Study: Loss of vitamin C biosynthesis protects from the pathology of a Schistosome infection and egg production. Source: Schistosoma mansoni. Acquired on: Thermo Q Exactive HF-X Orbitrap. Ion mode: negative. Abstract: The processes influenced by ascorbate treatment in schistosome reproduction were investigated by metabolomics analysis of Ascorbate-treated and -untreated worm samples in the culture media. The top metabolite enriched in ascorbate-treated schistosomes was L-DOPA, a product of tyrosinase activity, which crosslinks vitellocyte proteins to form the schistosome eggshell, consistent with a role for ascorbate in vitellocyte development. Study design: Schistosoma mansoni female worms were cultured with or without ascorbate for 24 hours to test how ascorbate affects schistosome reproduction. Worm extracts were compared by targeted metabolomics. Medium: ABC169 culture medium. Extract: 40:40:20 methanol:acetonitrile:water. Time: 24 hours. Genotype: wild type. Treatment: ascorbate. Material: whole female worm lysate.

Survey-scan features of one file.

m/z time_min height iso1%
134.047 14.19 1.0e6 -
255.237 14.19 2.1e5 -
209.934 14.22 9.9e4 -
370.936 14.22 9.7e4 -
94.994 14.24 3.0e5 -
165.023 14.24 2.5e5 -
299.002 14.24 1.5e5 -
208.935 14.26 7.4e5 -
250.948 14.28 4.4e5 -
89.024 14.30 2.8e6 -
101.061 14.30 1.7e6 -
156.991 14.30 1.6e6 -
334.969 14.30 1.0e5 -
94.981 14.34 2.1e6 -
180.018 14.38 2.3e5 -
99.009 14.38 1.3e5 -
114.056 14.40 8.2e5 -
255.237 14.40 1.9e5 -
238.994 14.40 9.6e4 -
166.023 14.44 3.0e6 5
137.004 14.44 1.7e6 -
214.981 14.44 6.2e5 -
165.015 14.44 3.3e5 -
170.833 14.44 3.1e5 -
168.836 14.44 2.1e5 -
196.970 14.44 1.9e5 -
172.830 14.44 1.7e5 -
156.991 14.46 1.7e6 -
165.059 14.46 3.9e5 -
172.958 14.48 1.5e6 -
406.903 14.48 1.1e6 -
134.047 14.48 1.0e6 -
328.925 14.48 8.2e5 -
94.993 14.48 3.5e5 -
326.111 14.48 2.4e5 -
165.024 14.48 1.6e5 -
194.910 14.48 1.1e5 -
256.992 14.49 6.7e5 -
